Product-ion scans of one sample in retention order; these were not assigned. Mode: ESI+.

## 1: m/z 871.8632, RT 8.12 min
strong (over 15%): 551.5041; 552.5040; 597.4761

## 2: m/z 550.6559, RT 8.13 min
strong (over 15%): 239.2405

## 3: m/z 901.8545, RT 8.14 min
strong (over 15%): 899.6962

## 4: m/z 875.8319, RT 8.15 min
strong (over 15%): 873.6994

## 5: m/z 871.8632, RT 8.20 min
strong (over 15%): 551.5089; 552.5136; 597.4911

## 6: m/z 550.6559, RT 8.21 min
strong (over 15%): 109.1003; 239.2341

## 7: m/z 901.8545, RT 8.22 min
strong (over 15%): 899.7024

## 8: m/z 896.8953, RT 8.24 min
strong (over 15%): 285.2215; 549.4926; 550.5003; 577.5154; 578.5190 | weak (up to 15%): 201.1627; 227.1712; 267.2146; 286.2175; 311.2390; 313.2746; 339.2922; 551.4993; 575.5062; 576.4981; 579.5283; 595.4573; 596.4813; 597.4861; 598.4767; 623.5001; 624.5018; 878.7264; 879.7456; 880.7351

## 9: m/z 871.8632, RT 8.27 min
strong (over 15%): 551.4993; 552.5136; 597.4811

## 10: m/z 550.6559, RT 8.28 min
strong (over 15%): 239.2405

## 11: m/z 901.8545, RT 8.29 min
strong (over 15%): 899.6962

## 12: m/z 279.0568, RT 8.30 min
strong (over 15%): 201.0466 | weak (up to 15%): 202.0516

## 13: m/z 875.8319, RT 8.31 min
strong (over 15%): 592.5052; 873.6994

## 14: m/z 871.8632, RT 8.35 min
strong (over 15%): 551.5041; 552.5136; 597.4911

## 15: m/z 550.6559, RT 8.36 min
strong (over 15%): 239.2373

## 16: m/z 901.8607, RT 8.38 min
strong (over 15%): 899.7147

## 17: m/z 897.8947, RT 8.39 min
strong (over 15%): 285.2215; 577.5154; 578.5190; 597.4861 | weak (up to 15%): 201.1656; 267.2046; 313.2819; 339.2847; 550.5051; 551.4945; 579.5283; 598.5168; 623.4949; 624.5018; 879.7517; 880.7594; 895.7360

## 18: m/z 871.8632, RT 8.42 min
strong (over 15%): 551.5041; 552.4992; 597.4961

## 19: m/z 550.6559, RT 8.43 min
strong (over 15%): 239.2341

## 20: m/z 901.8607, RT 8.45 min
strong (over 15%): 899.7269

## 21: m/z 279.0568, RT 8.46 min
strong (over 15%): 201.0466 | weak (up to 15%): 202.0516

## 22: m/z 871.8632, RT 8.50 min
strong (over 15%): 551.5089; 552.5088; 597.4861

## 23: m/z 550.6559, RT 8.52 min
strong (over 15%): 239.2373

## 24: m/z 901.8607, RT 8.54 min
strong (over 15%): 899.7269

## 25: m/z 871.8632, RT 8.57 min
strong (over 15%): 551.5089; 552.5088; 597.4811

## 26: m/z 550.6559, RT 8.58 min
strong (over 15%): 239.2405

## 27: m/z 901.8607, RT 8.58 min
strong (over 15%): 899.7024

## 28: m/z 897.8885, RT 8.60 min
strong (over 15%): 285.2215; 577.5253; 578.5239; 597.5011 | weak (up to 15%): 201.1627; 267.2113; 313.2746; 551.4849; 579.5234; 598.4968; 623.5103; 624.5121; 879.7578; 895.7177

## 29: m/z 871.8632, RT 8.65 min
strong (over 15%): 551.5089; 552.5136

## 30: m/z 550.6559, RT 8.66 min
strong (over 15%): 239.2405

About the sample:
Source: Gambierdiscus balechii
Sample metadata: material: dinoflagellate cell extract; method: DDA UPLC-HRMS/MS; strain: GtoxSAM092414
Study: Global mass spectrometric analysis reveals chemical diversity of secondary metabolites and 44-methylgambierone production in Philippine Gambierdiscus strains
Repository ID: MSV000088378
